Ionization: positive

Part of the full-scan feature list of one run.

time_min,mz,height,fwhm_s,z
4.32,537.196,7.6e1,4,-
4.32,519.183,6.2e1,3,-
4.33,625.157,4.4e1,4,-
4.36,772.250,8.4e1,3,1
4.38,520.324,6.9e1,3,1
4.39,207.135,9.2e1,3,-
4.39,315.129,4.1e1,3,-
4.39,109.063,3.8e1,2,-
4.39,151.075,3.8e1,3,-
4.39,351.173,3.3e1,4,-
4.41,111.018,5.4e1,21,-
4.42,512.200,8.7e1,4,-
4.45,535.990,1.4e2,4,1
4.45,456.034,4.7e1,4,-
4.46,455.025,1.5e2,4,-
4.46,426.077,4.3e1,3,-
4.46,401.113,4.3e1,3,-
4.46,506.022,3.4e1,3,-
4.46,130.062,1.2e2,4,1
4.46,205.040,6.8e1,3,-
4.46,421.010,6.1e1,4,-
4.46,426.069,4.3e1,4,-
4.46,453.027,3.7e1,4,-
4.46,815.332,3.4e1,5,-
4.47,412.211,7.3e1,4,-
4.47,452.026,6.6e1,4,-
4.47,206.047,6.4e1,4,-
4.47,441.167,4.9e1,3,-
4.47,479.069,4.4e1,3,-
4.47,207.057,3.6e1,6,-
4.52,158.000,1.0e2,40,-
4.53,564.348,4.1e1,3,-
4.55,440.102,1.2e2,4,-
4.55,165.126,6.7e1,4,-
4.55,189.124,5.7e1,4,-
4.56,225.146,1.2e2,4,1
4.57,772.254,3.2e1,4,-
4.58,575.170,6.3e1,5,1
4.60,287.052,3.4e1,4,-
4.61,528.049,6.6e1,5,1
